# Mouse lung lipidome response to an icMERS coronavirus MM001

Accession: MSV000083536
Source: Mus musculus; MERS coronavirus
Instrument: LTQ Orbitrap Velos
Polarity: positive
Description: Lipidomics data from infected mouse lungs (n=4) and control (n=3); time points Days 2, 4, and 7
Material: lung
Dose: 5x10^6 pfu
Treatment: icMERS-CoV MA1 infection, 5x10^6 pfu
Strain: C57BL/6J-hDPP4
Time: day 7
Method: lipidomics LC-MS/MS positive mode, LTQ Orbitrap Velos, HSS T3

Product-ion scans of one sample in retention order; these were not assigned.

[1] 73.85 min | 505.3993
strong (>30%): 487.5453 488.3496
medium (5-30%): 329.2802 347.4037 417.2449 421.4964 429.2626 445.4947 447.4059 463.3174 469.3424 497.0685
weak (<5%): 125.1525 147.1164 181.1834 221.1637 241.2736 279.3297 337.3182 339.1297 364.3823 391.3948 399.4146 428.1512 431.5112 448.4968 453.7038 459.5124

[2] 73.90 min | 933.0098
strong (>30%): 633.7026 898.0940 915.1984 916.1027
medium (5-30%): 575.5630 577.7744 603.7683 605.7365 631.7155 635.8503 659.8376 661.8469 880.1940
weak (<5%): 587.8038 602.8204 604.8488 607.7555 611.7324 632.7578 634.5127 649.6967 858.1825 872.9052 875.1760 897.0033 898.7847 914.2013 916.8647

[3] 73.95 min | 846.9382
strong (>30%): 590.6603 846.9370
medium (5-30%): 296.3318 534.5978 535.6014 591.6639 828.9285 829.9307
weak (<5%): 184.0736 282.3161 294.3160 297.3352 352.3945 520.5824 538.5931 562.6289 563.6324 576.6448 577.6474 592.6650 594.6553 595.6591 618.6910 830.9305

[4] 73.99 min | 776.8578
strong (>30%): 759.9753
medium (5-30%): 300.3357 385.3223 392.3669 759.1049
weak (<5%): 184.0663 272.3210 356.4227 390.3931 758.3635

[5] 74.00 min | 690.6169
strong (>30%): 369.4564 672.8727 673.7837
medium (5-30%): 434.4471 523.6580 536.7735 594.9442 596.5987 630.6897 632.5870 654.9348 655.7899 671.8359

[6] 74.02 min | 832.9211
strong (>30%): 184.0734 832.9330
medium (5-30%): 185.0775
weak (<5%): 106.9424 123.1068 132.8255 138.1420 319.3340 381.0196 383.3355 450.2971 513.3228 549.5717 576.6541 633.0616 814.9056

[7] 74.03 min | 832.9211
strong (>30%): 814.9856 816.0107
medium (5-30%): 184.0741 355.1007 356.2845 561.7477 734.9828 798.0452
weak (<5%): 281.0335 533.6183 535.6530 576.9880 691.7688 734.0681 772.8940 773.7108 774.8745 788.7058

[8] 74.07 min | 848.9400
strong (>30%): 591.6628 848.9442
medium (5-30%): 534.5970 535.6008 536.6035 590.6596 592.6664 829.9301 830.9323
weak (<5%): 294.3155 296.3315 297.3347 352.3937 353.3973 521.5850 538.5899 539.5959 540.6000 562.6271 563.6326 564.6331 576.6459 577.6471 578.6516 594.6526 595.6578 596.6616 619.6937

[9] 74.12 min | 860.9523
strong (>30%): 842.9736 843.9913
weak (<5%): 356.4160 561.6423 563.7024 589.7094 601.5886 603.6456 803.0587 826.0895 844.7296

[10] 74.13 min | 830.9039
strong (>30%): 184.0731
medium (5-30%): 124.9998 167.9935 199.9654
weak (<5%): 95.0852

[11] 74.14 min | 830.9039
strong (>30%): 184.1097 732.9127 812.9437 814.0303
medium (5-30%): 796.0538

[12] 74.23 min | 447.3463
strong (>30%): 141.0703 289.1757 307.1987
medium (5-30%): 99.1250
weak (<5%): 149.0245

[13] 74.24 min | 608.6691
strong (>30%): 590.8246 591.8115

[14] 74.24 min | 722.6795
strong (>30%): 133.0857 184.0731 247.2055 291.2259 338.3799 576.6389 608.6696 632.7090
medium (5-30%): 107.0498 170.1393 174.8460 180.8046 236.8142 243.0022 260.2921 343.0865 360.1382 393.2080 414.0436 422.0283 508.4730 518.8803 604.1369

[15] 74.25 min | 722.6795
strong (>30%): 369.4381 705.7090
medium (5-30%): 632.9675 704.7952 706.6239
weak (<5%): 576.8282 662.8394 664.7030 687.7834 703.8678

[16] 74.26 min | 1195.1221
strong (>30%): 1177.2689 1178.3340
medium (5-30%): 1135.3406 1179.3083
weak (<5%): 285.2755 297.2646 341.4072 415.4919 477.6852 519.8181 549.8768 599.7822 611.7010 619.8615 627.7126 681.8254 721.7860 750.0212 755.9808 781.9672 886.1094 892.0963 960.0854 1022.3152 1040.2172 1096.4020 1107.4844 1149.3229

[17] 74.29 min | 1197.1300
strong (>30%): 1179.7124 1180.3706
medium (5-30%): 395.6613 552.7961 887.9454 893.0432 920.1062 1084.3591 1123.3127 1137.3008 1150.5952
weak (<5%): 357.0263 436.7587 560.0338 578.7958 597.5853 668.8301 682.9753 738.9677 768.0699 1024.3234 1030.1228 1070.1554 1096.3514 1099.2559 1136.0986 1167.7206 1170.5969

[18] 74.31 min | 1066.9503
strong (>30%): 1049.3082 1050.1689
medium (5-30%): 653.7073 681.8413 691.8881 709.8862 711.7839 717.7904 719.9231 745.9645 765.9518 767.9355 1006.6362 1007.4076 1009.3402 1032.1227 1048.3455
weak (<5%): 297.3414 603.7428 655.9172 689.9394 739.9634 769.9685 786.4673 1011.2017 1030.3877 1031.3035 1039.1846

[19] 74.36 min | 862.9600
strong (>30%): 845.9521
medium (5-30%): 563.7440 577.7399 589.6639 591.6562 844.6494
weak (<5%): 565.7238 575.7377 603.6864 605.7916 802.8167 804.8043 827.9703

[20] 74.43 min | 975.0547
strong (>30%): 940.1879 957.0889 958.1028
medium (5-30%): 629.7275 653.7095 675.7428 922.1757
weak (<5%): 625.7677 627.7629 628.7334 651.8070 652.7421 655.8303 673.9457 676.9604 677.8567 701.8040 703.9137 717.9440 914.9276 917.0972 959.0483

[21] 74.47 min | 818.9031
strong (>30%): 184.0732 818.9026
weak (<5%): 185.0771 186.0779 300.3258 356.3857 562.6276 590.6628 800.8958

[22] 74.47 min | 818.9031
strong (>30%): 800.9485 801.9763
medium (5-30%): 184.0522 547.6285
weak (<5%): 185.0807 575.6182 590.8201

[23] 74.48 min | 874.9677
strong (>30%): 575.6334 577.6395 601.6863 858.0558
medium (5-30%): 603.6620 840.0713 857.1104
weak (<5%): 562.8127 618.8647 777.0808

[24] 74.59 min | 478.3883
strong (>30%): 167.9935 360.8392
medium (5-30%): 94.8739 95.0859 109.1007 115.0745 121.1003 123.0800 137.0957 147.8957 157.8391 190.7772 209.1823 250.9173 263.9008 322.9101 341.3032 353.9405 398.2662 419.8140 419.8541 474.6534

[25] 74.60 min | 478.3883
strong (>30%): 460.3465 461.3593
medium (5-30%): 391.4186 418.4198 419.3835 420.4465 421.4174 442.3976 443.3341
weak (<5%): 168.0184 193.1286 233.8570 341.3625 365.1536 375.3736 390.3696 400.3599 401.3938 402.3550 404.3767 405.2598 407.8061 417.3661 433.5320 434.4694 449.9504 450.7121 462.2209

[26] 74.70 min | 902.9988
strong (>30%): 603.6638 886.0132
medium (5-30%): 601.6741 602.6224 605.6781 885.1909
weak (<5%): 577.6460 604.6732 629.6907 868.0127

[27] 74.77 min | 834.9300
strong (>30%): 184.0733
weak (<5%): 124.9997 185.0764

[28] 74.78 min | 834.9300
strong (>30%): 535.6097 563.7103 680.9982 816.8773 817.9298
medium (5-30%): 184.0986 281.0023 355.0876 356.2696 357.1736 537.6652 547.6031 549.6790 561.6573 575.7766 577.6694 592.8628 704.6567 774.9722 775.7173 776.7517 798.8757 799.7667 826.4189
weak (<5%): 589.6841 708.8218 736.8070 802.9476

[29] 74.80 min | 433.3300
strong (>30%): 98.9844
medium (5-30%): 149.0234 208.9530 210.9499
weak (<5%): 320.9193 322.9131 433.3307

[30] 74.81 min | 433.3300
strong (>30%): 127.0759 141.1374 275.1496 289.1631 321.0137 322.9895 415.4046
medium (5-30%): 149.1389 209.0427 293.2498 307.3040 319.0747 322.0801 373.4008 375.4466 397.4620 416.3748
weak (<5%): 167.1451 211.1508 279.3190 287.0937 314.9658 324.1329 377.4668 389.3865 405.8462

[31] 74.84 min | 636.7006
strong (>30%): 618.8448 619.8256

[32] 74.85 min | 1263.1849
strong (>30%): 1245.5336 1246.4373
medium (5-30%): 369.4316 409.6586 613.6730 680.6510 681.8094 693.7737 900.0171
weak (<5%): 273.2689 353.3683 491.5848 503.5583 531.8766 543.7465 573.8582 697.9222 756.2340 872.0673 884.4325 954.2031 959.9951 972.1084 1090.1292 1094.1550 1096.3221 1124.0471 1136.1520

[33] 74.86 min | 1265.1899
strong (>30%): 1247.2747 1248.3696
medium (5-30%): 546.6962 751.9445 1249.5485
weak (<5%): 299.3021 341.3641 482.6770 503.5258 532.5424 533.6233 547.6648 552.6986 602.7654 614.7507 680.9277 682.8026 767.9589 819.9750 853.8934 887.0746 888.1613 1024.1813 1056.2843 1092.3689 1098.3527 1148.5157 1201.5199

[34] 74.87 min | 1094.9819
strong (>30%): 1076.6780 1077.4290
medium (5-30%): 773.9442 983.3715 1019.2732 1035.2407 1036.1931 1037.3046 1038.2933 1039.2321 1050.7723 1059.3085 1072.3090 1078.4425
weak (<5%): 609.7502 725.4635 729.6997 745.6484 782.3669 823.9161 910.9543 941.3939 997.5552 1007.3234 1033.5696 1049.3771 1061.0607 1063.3145

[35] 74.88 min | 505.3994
strong (>30%): 487.4739
medium (5-30%): 364.4244 373.4450 393.3683 444.7637 445.4751 447.3806 469.4568 488.4741 497.0816
weak (<5%): 97.0793 223.1671 263.2710 282.7362 285.3243 291.3445 303.2381 329.3473 333.2777 342.3484 391.0074 404.4767 411.3800 429.3526 449.2264 461.5302 463.4779 470.4671

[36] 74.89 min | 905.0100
strong (>30%): 603.6462 605.6576 888.0065 905.0155
medium (5-30%): 604.6573 607.6820 631.6510 887.2046
weak (<5%): 575.7462 577.5753 602.7346 606.6922 623.6941 633.7249 869.9941

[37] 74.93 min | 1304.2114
strong (>30%): 1287.5679
medium (5-30%): 667.0254 1193.5140 1245.6160 1246.7651 1247.5364 1269.5240 1286.4823 1288.4479
weak (<5%): 461.3872 503.6921 678.6215 694.7363 695.6234 696.7736 722.8568 782.6874 894.1779 952.6703 1063.1885 1079.5640 1135.3309 1251.5347 1257.8290 1260.7368 1261.4110 1262.5626 1276.5710

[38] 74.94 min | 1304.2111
strong (>30%): 1244.5355 1246.4073 1286.5488
medium (5-30%): 583.6257 601.3542 615.4693 637.9020 665.7955 666.9230 692.7681 694.7865 695.8821 922.3102 1047.2826 1048.2607 1134.5120 1178.1979 1192.3588 1214.1124 1216.5228 1230.5581 1234.5083 1247.0880 1247.7529 1268.5712 1272.1641 1285.6384 1287.5947

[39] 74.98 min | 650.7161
strong (>30%): 496.6765 632.7377 633.7196
medium (5-30%): 329.1780 338.3835 370.4515 450.6873 454.7044 478.7236 492.6732 520.6737 562.8669 590.5931 591.4144 592.5473 594.5684 614.7276 615.7190

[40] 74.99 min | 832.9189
strong (>30%): 184.0733 832.9230
medium (5-30%): 272.2947 300.3262 328.3572 356.3885 814.9093
weak (<5%): 101.9435 125.0008 160.9942 185.0758 251.8470 267.1531 268.3003 282.3170 296.3317 352.3942 356.0624 392.3252 490.6618 554.0247 572.5797 660.4274 672.0508 746.3093 789.4117

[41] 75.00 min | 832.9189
strong (>30%): 815.1887 816.0153
medium (5-30%): 184.0137 272.3364 300.2960 328.4025 355.1404 356.3867 535.5542 561.7305 772.9631 773.6636 774.7581 797.9773 814.4569

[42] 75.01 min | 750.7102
strong (>30%): 91.0542 184.0736 361.2718 364.2616 377.2576 387.2896 483.7961 591.6301
medium (5-30%): 153.1335 273.1819 324.3885 582.2508 626.7097

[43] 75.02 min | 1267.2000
strong (>30%): 1249.4274 1250.4038
medium (5-30%): 395.3815 518.6877 534.4039 602.7434 603.6990 644.8230 680.7731 737.9462 745.4692 777.7101 807.9727 860.8539 914.9863 939.1932 985.5724 1057.7983 1086.2715 1094.4088 1098.2866 1153.2413 1154.6365 1162.5079 1168.7789 1207.3628 1237.6287 1248.6213

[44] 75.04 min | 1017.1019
strong (>30%): 982.3363 999.2935 1000.2092
medium (5-30%): 603.7485 605.7167 606.8281 694.8104 715.5414 717.8523 745.9604 849.1068 919.7209 957.2567 958.2235 961.1486 962.0581 964.3419 972.9281 981.6674
weak (<5%): 743.9727 771.8014 869.9701 873.2356 904.0330 939.7638 941.4969 943.2863 987.4182

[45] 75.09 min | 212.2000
strong (>30%): 152.1665 194.2375
medium (5-30%): 141.1775 153.0992
weak (<5%): 138.1538 140.0527 156.0740

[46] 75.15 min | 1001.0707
strong (>30%): 966.2186 983.1691 984.1797
medium (5-30%): 651.7598 655.8135 888.1562 927.3413 948.1971 965.2291 966.9121 985.0620
weak (<5%): 653.7075 657.7894 679.8217 716.8882 908.1859 917.0092 924.8883 941.2657 943.0413 957.9674 982.4431

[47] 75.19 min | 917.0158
strong (>30%): 900.0830
medium (5-30%): 617.6758 819.0962 857.0186 882.1832 899.0795
weak (<5%): 601.7974 603.6755 608.8528 619.7758 818.1261 858.5177 881.1875 898.0416

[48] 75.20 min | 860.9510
strong (>30%): 184.0731
medium (5-30%): 300.3264 356.3871
weak (<5%): 111.1173 254.1999 349.0283 383.2173 584.8601 589.8105 652.5793 717.3258

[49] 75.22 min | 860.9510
strong (>30%): 844.0811
medium (5-30%): 842.9785
weak (<5%): 563.6439 589.8050 844.7417

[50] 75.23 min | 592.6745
strong (>30%): 574.6418

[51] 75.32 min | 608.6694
strong (>30%): 590.8264 591.8293
